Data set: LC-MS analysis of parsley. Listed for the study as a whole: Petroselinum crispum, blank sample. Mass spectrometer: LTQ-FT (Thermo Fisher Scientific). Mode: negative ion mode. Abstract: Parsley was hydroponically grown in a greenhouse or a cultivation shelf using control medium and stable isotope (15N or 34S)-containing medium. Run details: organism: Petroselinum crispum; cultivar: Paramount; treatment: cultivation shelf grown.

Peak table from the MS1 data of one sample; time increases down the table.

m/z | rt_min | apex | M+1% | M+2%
614.2031 | 42.12 | 2.3e4 | - | -
607.1306 | 42.15 | 8.7e4 | 28 | -
783.2359 | 42.15 | 5.7e4 | 38 | -
499.2188 | 42.15 | 5.0e4 | 23 | -
547.1673 | 42.15 | 2.5e4 | - | -
393.1767 | 42.15 | 2.2e4 | - | -
593.2090 | 42.18 | 5.5e4 | 27 | -
935.2472 | 42.18 | 5.3e4 | 52 | 19
519.1721 | 42.18 | 5.0e4 | 22 | -
841.2049 | 42.18 | 4.4e4 | 40 | -
675.1932 | 42.18 | 2.9e4 | 35 | -
523.1672 | 42.18 | 2.4e4 | - | -
463.2187 | 42.18 | 2.4e4 | - | -
875.3207 | 42.18 | 2.4e4 | 37 | -
337.0929 | 42.21 | 9.3e4 | 18 | -
375.1660 | 42.21 | 9.0e4 | 18 | -
759.2931 | 42.21 | 6.2e4 | 40 | -
387.1297 | 42.21 | 5.2e4 | - | -
829.3500 | 42.21 | 4.8e4 | 59 | -
1021.2477 | 42.21 | 4.3e4 | 53 | -
833.3453 | 42.21 | 3.2e4 | 47 | -
709.2350 | 42.21 | 3.0e4 | 38 | -
981.2899 | 42.21 | 2.8e4 | 47 | -
441.1766 | 42.24 | 5.9e4 | 23 | -
345.1555 | 42.24 | 4.2e4 | 21 | -
875.3917 | 42.24 | 3.2e4 | 41 | -
947.2465 | 42.24 | 2.6e4 | 30 | -
503.2500 | 42.27 | 4.9e4 | 34 | -
915.3507 | 42.27 | 4.6e4 | 37 | 13
841.3501 | 42.27 | 2.8e4 | 50 | -
614.2177 | 42.27 | 2.1e4 | - | -
545.1515 | 42.31 | 8.3e4 | 24 | -
897.2311 | 42.31 | 3.3e4 | 47 | -
649.2347 | 42.31 | 2.2e4 | 28 | -
695.2191 | 42.34 | 3.4e4 | 37 | -
631.2608 | 42.34 | 2.6e4 | 30 | -
593.2814 | 42.38 | 8.8e4 | 28 | -
651.2668 | 42.38 | 6.5e4 | 34 | -
873.3033 | 42.38 | 6.2e4 | 50 | -
583.2245 | 42.38 | 4.4e4 | - | -
809.2873 | 42.38 | 2.3e4 | - | -
613.2136 | 42.41 | 6.9e4 | - | -
465.2342 | 42.41 | 5.8e4 | 19 | -
451.1821 | 42.41 | 5.6e4 | 18 | -
877.3348 | 42.41 | 3.3e4 | 47 | -
497.2242 | 42.41 | 2.9e4 | 28 | -
461.2028 | 42.45 | 1.0e5 | 25 | -
1039.2943 | 42.45 | 4.7e4 | 41 | -
725.1933 | 42.45 | 3.5e4 | 34 | -
771.1988 | 42.45 | 3.2e4 | 49 | -
517.1564 | 42.45 | 2.9e4 | - | -
1009.4502 | 42.48 | 6.0e4 | 51 | 14
524.1987 | 42.48 | 3.4e4 | 23 | -
629.2449 | 42.48 | 3.1e4 | 31 | -
973.4513 | 42.48 | 2.3e4 | 52 | -
532.1971 | 42.52 | 2.4e4 | - | -
543.1720 | 42.55 | 4.9e4 | 24 | -
385.1140 | 42.58 | 7.3e4 | - | -
817.3136 | 42.58 | 3.4e4 | 36 | -
591.2657 | 42.62 | 3.4e4 | - | -
847.3247 | 42.62 | 2.9e4 | 46 | -
377.1817 | 42.62 | 2.3e4 | - | -
855.3876 | 42.66 | 2.9e4 | 44 | -
1069.3054 | 42.66 | 2.5e4 | 70 | -
347.1712 | 42.66 | 2.2e4 | - | -
1051.3902 | 42.69 | 1.1e5 | 52 | 16
975.3005 | 42.69 | 4.2e4 | 41 | -
614.1928 | 42.69 | 2.7e4 | - | -
399.1297 | 42.69 | 2.3e4 | - | -
625.1408 | 42.73 | 6.5e4 | 27 | -
393.1767 | 42.73 | 5.2e4 | - | -
1177.3847 | 42.73 | 3.6e4 | 58 | -
441.1978 | 42.73 | 3.5e4 | - | -
463.1823 | 42.73 | 3.5e4 | - | -
545.1881 | 42.76 | 6.6e4 | 34 | -
1169.3230 | 42.76 | 3.3e4 | 63 | 23
931.3466 | 42.76 | 2.1e4 | 46 | -
1082.4106 | 42.79 | 6.4e4 | 61 | 22
395.1924 | 42.79 | 4.7e4 | 28 | -
1003.3321 | 42.79 | 4.2e4 | 51 | 19
341.1242 | 42.79 | 3.8e4 | - | -
355.0857 | 42.79 | 3.7e4 | 19 | -
433.2081 | 42.79 | 3.2e4 | 21 | -
688.7261 | 42.79 | 3.2e4 | - | -
1021.3421 | 42.79 | 2.6e4 | 58 | -
584.1621 | 42.79 | 2.2e4 | - | -
1059.3226 | 42.83 | 1.1e5 | 49 | 14
983.3630 | 42.83 | 8.5e4 | 39 | -
1158.3700 | 42.83 | 6.3e4 | 55 | 22
459.1510 | 42.83 | 5.5e4 | 25 | -
383.1347 | 42.83 | 5.3e4 | 19 | -
761.2516 | 42.83 | 4.8e4 | 42 | -
1254.4289 | 42.83 | 4.2e4 | 65 | -
475.2185 | 42.83 | 3.1e4 | 25 | -
335.1711 | 42.83 | 2.7e4 | - | -
690.9833 | 42.83 | 2.7e4 | - | -
349.1867 | 42.83 | 2.4e4 | - | -
723.1984 | 42.83 | 2.3e4 | 68 | -
913.3726 | 42.87 | 6.8e4 | 43 | -
1093.4363 | 42.87 | 4.5e4 | 61 | -
863.3202 | 42.87 | 2.3e4 | 53 | -
565.1804 | 42.90 | 2.4e4 | - | -
859.4190 | 42.94 | 9.0e4 | 46 | 9
989.3313 | 42.94 | 6.7e4 | 44 | -
485.2243 | 42.94 | 6.1e4 | 18 | -
499.2188 | 42.94 | 4.2e4 | 30 | -
619.1879 | 42.94 | 2.9e4 | 36 | -
443.1925 | 42.94 | 2.7e4 | - | -
641.2664 | 42.94 | 2.7e4 | - | -
951.3522 | 42.94 | 2.4e4 | 36 | -
939.2788 | 42.94 | 2.3e4 | 59 | -
582.1827 | 42.94 | 2.2e4 | 39 | -
748.2463 | 42.98 | 2.7e4 | 40 | -
601.1777 | 42.98 | 2.5e4 | - | -
521.1879 | 42.98 | 2.4e4 | 29 | -
690.9631 | 43.02 | 2.6e4 | - | -
521.2031 | 43.06 | 4.8e4 | 34 | -
751.2198 | 43.06 | 2.6e4 | - | -
688.7264 | 43.09 | 4.5e4 | - | -
1106.4103 | 43.09 | 4.5e4 | 36 | 15
857.4029 | 43.13 | 7.5e4 | 52 | -
641.3027 | 43.13 | 5.3e4 | 26 | -
419.1923 | 43.13 | 4.4e4 | 19 | -
977.2586 | 43.13 | 3.9e4 | 61 | -
693.2329 | 43.13 | 2.7e4 | 30 | -
475.1281 | 43.13 | 2.1e4 | - | -
651.2670 | 43.16 | 5.4e4 | 34 | -
583.2244 | 43.16 | 3.8e4 | 25 | -
763.2820 | 43.16 | 3.1e4 | 37 | -
771.4018 | 43.16 | 3.0e4 | 35 | -
557.1877 | 43.16 | 2.8e4 | 32 | -
405.1766 | 43.16 | 2.2e4 | - | -
609.1462 | 43.19 | 4.1e4 | 31 | -
581.3178 | 43.19 | 2.2e4 | 25 | -
417.1767 | 43.23 | 6.9e4 | 23 | -
379.1974 | 43.23 | 2.8e4 | - | -
647.2189 | 43.27 | 7.8e4 | 24 | -
1041.2535 | 43.27 | 2.2e4 | 51 | -
567.2660 | 43.30 | 3.7e4 | 24 | -
637.1411 | 43.30 | 2.8e4 | - | -
441.1976 | 43.30 | 2.5e4 | - | -
415.1610 | 43.34 | 8.5e4 | 20 | -
519.1722 | 43.34 | 7.2e4 | 22 | -
395.1923 | 43.34 | 5.6e4 | 22 | -
809.3454 | 43.34 | 3.3e4 | 46 | -
495.2085 | 43.34 | 3.0e4 | - | -
923.3042 | 43.34 | 3.0e4 | 46 | -
461.2394 | 43.34 | 2.6e4 | 30 | -
473.2029 | 43.34 | 2.6e4 | 26 | -
547.1310 | 43.34 | 2.2e4 | - | -
473.1665 | 43.38 | 4.9e4 | 27 | -
393.1766 | 43.38 | 4.5e4 | - | -
685.2713 | 43.38 | 4.2e4 | 33 | -
349.1868 | 43.38 | 3.4e4 | - | -
371.1711 | 43.38 | 2.4e4 | - | -
769.2561 | 43.42 | 6.3e4 | 38 | -
829.2774 | 43.42 | 6.2e4 | 38 | 11
821.3453 | 43.42 | 5.8e4 | 43 | -
741.1886 | 43.42 | 4.3e4 | 36 | -
1044.3374 | 43.42 | 4.0e4 | 64 | 19
665.3029 | 43.42 | 3.2e4 | 34 | -
823.3620 | 43.42 | 2.4e4 | 47 | -
1051.2964 | 43.42 | 2.1e4 | 32 | -
829.3141 | 43.46 | 3.8e4 | 45 | -
569.2243 | 43.46 | 3.1e4 | 33 | -
725.2676 | 43.46 | 3.1e4 | - | -
377.1818 | 43.46 | 2.5e4 | - | -
773.2886 | 43.46 | 2.4e4 | - | -
355.1035 | 43.49 | 1.1e5 | - | -
619.1882 | 43.49 | 6.7e4 | 27 | 14
569.2454 | 43.49 | 5.4e4 | 30 | -
595.2245 | 43.49 | 5.1e4 | - | -
809.3094 | 43.49 | 3.7e4 | 40 | -
895.4192 | 43.49 | 2.8e4 | 34 | -
687.2873 | 43.49 | 2.6e4 | 31 | -
917.4036 | 43.49 | 2.4e4 | 53 | -
717.2610 | 43.53 | 6.2e4 | 32 | -
750.2911 | 43.53 | 5.4e4 | 20 | -
849.3595 | 43.53 | 4.3e4 | 44 | -
545.2245 | 43.53 | 4.3e4 | 23 | -
691.2455 | 43.53 | 3.6e4 | 33 | -
401.1090 | 43.53 | 2.2e4 | - | -
855.3299 | 43.53 | 2.1e4 | 44 | -
651.1929 | 43.53 | 2.1e4 | - | -
613.2137 | 43.57 | 1.1e5 | 25 | 4
497.1666 | 43.57 | 1.0e5 | 25 | -
901.2990 | 43.57 | 7.1e4 | 36 | -
1074.3480 | 43.57 | 6.9e4 | 51 | 15
545.1881 | 43.57 | 6.4e4 | 29 | -
361.1504 | 43.57 | 4.5e4 | 22 | -
923.3202 | 43.57 | 3.3e4 | 56 | -
547.1132 | 43.57 | 2.5e4 | - | -
699.1791 | 43.61 | 9.5e4 | 25 | -
535.1823 | 43.61 | 2.7e4 | - | -
845.3111 | 43.61 | 2.4e4 | 32 | -
819.3300 | 43.61 | 2.3e4 | - | -
741.3006 | 43.61 | 2.1e4 | 31 | -
581.1876 | 43.65 | 2.2e4 | 21 | -
565.1928 | 43.68 | 1.0e5 | 27 | -
393.1767 | 43.68 | 5.6e4 | 23 | -
373.1503 | 43.68 | 3.2e4 | - | -
1088.3267 | 43.68 | 2.8e4 | 57 | -
737.2520 | 43.68 | 2.4e4 | 36 | -
501.2345 | 43.72 | 3.0e4 | 38 | -
1032.3016 | 43.75 | 5.0e4 | 46 | -
299.0786 | 43.75 | 4.6e4 | - | -
343.0683 | 43.75 | 4.4e4 | 14 | -
633.2401 | 43.75 | 4.1e4 | 25 | -
1076.2913 | 43.75 | 3.8e4 | 47 | -
657.2032 | 43.75 | 2.3e4 | 36 | -
687.1437 | 43.75 | 2.2e4 | 42 | -
688.2241 | 43.79 | 8.1e4 | - | -
857.4030 | 43.79 | 6.2e4 | 41 | -
433.2080 | 43.79 | 2.3e4 | - | -
718.2349 | 43.83 | 4.7e4 | 30 | -
673.2357 | 43.83 | 3.9e4 | 29 | -
1062.3124 | 43.83 | 3.8e4 | 43 | -
431.1560 | 43.83 | 2.9e4 | 18 | -
417.2131 | 43.86 | 9.5e4 | 23 | -
441.1977 | 43.86 | 4.7e4 | 25 | -
467.1196 | 43.90 | 4.9e4 | 27 | -
275.0674 | 43.90 | 3.4e4 | - | -
514.1866 | 43.90 | 2.3e4 | 23 | -
583.3336 | 43.94 | 3.2e4 | 36 | -
625.1409 | 43.94 | 2.3e4 | - | -
579.1357 | 43.94 | 2.1e4 | 27 | -
609.2189 | 43.97 | 3.1e4 | 39 | -
607.2612 | 43.97 | 2.6e4 | 22 | -
547.1672 | 44.01 | 3.0e4 | 25 | -
725.2674 | 44.05 | 3.7e4 | 36 | -
1069.3064 | 44.05 | 2.4e4 | 56 | -
761.2660 | 44.08 | 6.0e4 | 41 | -
945.4193 | 44.08 | 3.4e4 | 42 | -
483.2085 | 44.08 | 3.2e4 | 26 | -
755.1830 | 44.08 | 3.1e4 | 43 | -
709.2726 | 44.12 | 5.7e4 | 38 | -
695.1459 | 44.12 | 4.3e4 | 42 | -
1093.3637 | 44.12 | 4.1e4 | 48 | 20
693.2506 | 44.12 | 2.9e4 | 32 | -
547.2037 | 44.12 | 2.4e4 | 34 | -
835.3614 | 44.16 | 5.6e4 | 48 | -
373.1868 | 44.16 | 5.0e4 | 15 | -
383.1348 | 44.16 | 4.2e4 | 23 | -
871.3820 | 44.16 | 3.5e4 | 47 | 16
877.2986 | 44.16 | 3.5e4 | 42 | -
1351.3675 | 44.16 | 3.1e4 | 53 | -
587.1982 | 44.16 | 2.7e4 | - | -
1129.3852 | 44.16 | 2.6e4 | 43 | -
723.1411 | 44.16 | 2.5e4 | 42 | -
417.1767 | 44.19 | 1.1e5 | 24 | -
1019.4571 | 44.19 | 2.8e4 | 42 | -
631.2247 | 44.19 | 2.4e4 | 27 | -
603.1569 | 44.23 | 6.2e4 | 25 | -
905.3666 | 44.23 | 5.8e4 | 39 | -
1163.3690 | 44.23 | 3.2e4 | 55 | -
697.2721 | 44.23 | 2.6e4 | 43 | -
947.3043 | 44.23 | 2.3e4 | 44 | -
361.1505 | 44.27 | 4.4e4 | - | -
651.2670 | 44.27 | 4.3e4 | 36 | -
465.1979 | 44.27 | 3.7e4 | 28 | -
613.2502 | 44.27 | 3.6e4 | 43 | -
550.1778 | 44.27 | 2.6e4 | 20 | -
481.2294 | 44.27 | 2.3e4 | - | -
951.3717 | 44.27 | 2.3e4 | 50 | -
881.4023 | 44.30 | 4.5e4 | 37 | -
615.1930 | 44.30 | 3.5e4 | 36 | -
736.1913 | 44.30 | 3.0e4 | 49 | -
881.3668 | 44.30 | 2.6e4 | 47 | 29
927.4085 | 44.34 | 3.0e4 | - | -
477.1978 | 44.34 | 2.7e4 | - | -
855.3875 | 44.34 | 2.4e4 | 44 | -
678.1496 | 44.37 | 1.2e5 | 36 | 8
463.2188 | 44.37 | 5.6e4 | 19 | -
943.4029 | 44.37 | 3.3e4 | 37 | -
683.1829 | 44.37 | 2.5e4 | - | -
589.2502 | 44.40 | 9.4e4 | 31 | -
921.4346 | 44.40 | 6.6e4 | 43 | 18
597.2402 | 44.40 | 4.9e4 | 25 | -
415.1610 | 44.40 | 4.0e4 | 23 | -
729.3912 | 44.40 | 3.9e4 | 32 | -
559.1669 | 44.40 | 2.4e4 | - | -
779.3236 | 44.40 | 2.3e4 | - | -
687.2137 | 44.43 | 8.5e4 | 33 | -
566.2455 | 44.43 | 6.1e4 | 24 | -
919.4189 | 44.43 | 5.3e4 | 48 | -
461.2394 | 44.43 | 3.6e4 | 25 | -
637.2714 | 44.43 | 3.3e4 | - | -
851.2996 | 44.43 | 2.9e4 | 49 | -
539.2268 | 44.43 | 2.4e4 | - | -
917.4030 | 44.43 | 2.2e4 | 76 | -
457.1715 | 44.47 | 4.1e4 | 25 | -
869.4029 | 44.47 | 3.5e4 | 46 | -
935.4136 | 44.47 | 3.5e4 | 44 | -
715.2455 | 44.47 | 3.3e4 | 37 | -
1013.3878 | 44.47 | 2.5e4 | - | -
433.1716 | 44.47 | 2.5e4 | - | -
697.3648 | 44.51 | 4.6e4 | 45 | -
635.1253 | 44.51 | 3.7e4 | 28 | -
501.2344 | 44.51 | 2.7e4 | 26 | -
629.1723 | 44.54 | 1.0e5 | 28 | 6
613.2138 | 44.54 | 3.8e4 | - | -
769.3863 | 44.54 | 3.5e4 | 42 | -
811.3603 | 44.57 | 5.1e4 | 31 | -
813.3763 | 44.57 | 4.8e4 | 41 | -
761.3449 | 44.57 | 2.5e4 | - | -
695.3492 | 44.57 | 2.3e4 | 47 | -
614.1632 | 44.57 | 2.3e4 | - | -
585.1825 | 44.57 | 2.1e4 | - | -
487.1821 | 44.61 | 9.8e4 | 25 | -
883.3813 | 44.61 | 5.4e4 | 43 | -
458.1879 | 44.61 | 4.6e4 | - | -
905.3305 | 44.61 | 4.3e4 | 41 | -
485.1666 | 44.61 | 3.4e4 | - | -
727.3750 | 44.61 | 2.8e4 | - | -
509.1302 | 44.61 | 2.7e4 | 23 | -
433.1713 | 44.65 | 1.0e5 | - | -
762.2250 | 44.65 | 8.9e4 | 36 | -
655.2241 | 44.65 | 2.2e4 | - | -
743.3163 | 44.65 | 2.2e4 | - | -
1017.4406 | 44.68 | 4.1e4 | 48 | -
565.1566 | 44.68 | 4.0e4 | 24 | -
547.2037 | 44.68 | 3.4e4 | - | -
431.0986 | 44.72 | 7.7e4 | 24 | -
761.3242 | 44.72 | 4.7e4 | 40 | -
593.2817 | 44.72 | 3.7e4 | - | -
494.1518 | 44.72 | 3.2e4 | - | -
611.1618 | 44.72 | 3.0e4 | 36 | -
347.1169 | 44.72 | 2.4e4 | - | -
933.3252 | 44.75 | 4.8e4 | 38 | -
779.2807 | 44.75 | 4.4e4 | 37 | -
863.2610 | 44.75 | 3.8e4 | 44 | -
453.1403 | 44.75 | 3.6e4 | 32 | -
565.1780 | 44.75 | 3.2e4 | - | -
839.2985 | 44.75 | 3.0e4 | 29 | -
699.3810 | 44.75 | 2.9e4 | - | -
501.1616 | 44.75 | 2.6e4 | - | -
515.1773 | 44.75 | 2.3e4 | - | -
431.1561 | 44.79 | 1.1e5 | - | -
779.2349 | 44.79 | 1.1e5 | 37 | 7
845.2162 | 44.79 | 7.5e4 | 42 | -
843.2001 | 44.79 | 7.0e4 | 40 | -
477.1617 | 44.79 | 4.7e4 | - | -
513.2556 | 44.79 | 4.7e4 | 21 | -
561.1827 | 44.79 | 4.4e4 | - | -
875.3189 | 44.79 | 4.2e4 | 53 | -
1019.4573 | 44.79 | 3.9e4 | 49 | -
819.2369 | 44.79 | 3.1e4 | - | -
977.2583 | 44.79 | 2.9e4 | 58 | -
741.2622 | 44.79 | 2.4e4 | - | -
899.2828 | 44.79 | 2.4e4 | 41 | -
897.3053 | 44.79 | 2.3e4 | - | -
947.3401 | 44.79 | 2.2e4 | - | -
927.2786 | 44.82 | 8.2e4 | 47 | -
759.2184 | 44.82 | 7.7e4 | 38 | -
879.3506 | 44.82 | 5.5e4 | 50 | -
599.2563 | 44.82 | 5.5e4 | 41 | -
1257.3215 | 44.82 | 4.3e4 | 62 | -
862.2040 | 44.82 | 3.5e4 | 47 | -
1125.2977 | 44.82 | 3.4e4 | 50 | -
915.3510 | 44.82 | 3.2e4 | 45 | -
1087.2801 | 44.82 | 3.1e4 | - | -
511.2398 | 44.82 | 3.1e4 | - | -
1263.4056 | 44.82 | 2.8e4 | 85 | -
549.2197 | 44.82 | 2.7e4 | - | -
1247.3727 | 44.82 | 2.6e4 | - | -
549.1835 | 44.82 | 2.5e4 | - | -
1105.3845 | 44.82 | 2.2e4 | 90 | -
1105.2343 | 44.86 | 8.5e4 | 54 | -
937.2840 | 44.86 | 6.9e4 | 46 | -
1011.3573 | 44.86 | 5.7e4 | 51 | -
827.2629 | 44.86 | 5.1e4 | 38 | -
737.1801 | 44.86 | 4.6e4 | - | -
1255.3640 | 44.86 | 4.0e4 | 68 | -
865.2983 | 44.86 | 3.8e4 | - | -
545.1157 | 44.86 | 3.5e4 | - | -
1223.3002 | 44.86 | 3.5e4 | 71 | -
841.2787 | 44.86 | 3.0e4 | - | -
717.1171 | 44.89 | 9.7e4 | 35 | -
1163.2774 | 44.89 | 5.8e4 | 74 | -
923.3409 | 44.89 | 4.9e4 | 57 | -
1313.4040 | 44.89 | 3.7e4 | - | -
1235.3004 | 44.89 | 3.7e4 | 91 | -
817.2609 | 44.89 | 3.7e4 | - | -
411.0868 | 44.89 | 3.1e4 | - | -
947.4135 | 44.89 | 2.9e4 | 39 | -
825.2478 | 44.89 | 2.1e4 | - | -
1117.2934 | 44.93 | 9.8e4 | 49 | 16
1293.3431 | 44.93 | 9.2e4 | 64 | 27
1285.3536 | 44.93 | 7.7e4 | 78 | -
614.1876 | 44.93 | 5.7e4 | 60 | -
1069.4010 | 44.93 | 5.1e4 | 44 | -
552.7703 | 44.93 | 4.5e4 | - | -
1045.3428 | 44.93 | 4.3e4 | 60 | -
633.2415 | 44.93 | 3.7e4 | - | -
789.6673 | 44.93 | 3.5e4 | - | -
995.3264 | 44.93 | 3.5e4 | - | -
525.1833 | 44.93 | 3.0e4 | - | -
305.0160 | 44.93 | 2.9e4 | - | -
915.2804 | 44.93 | 2.6e4 | - | -
690.9485 | 44.93 | 2.4e4 | - | -
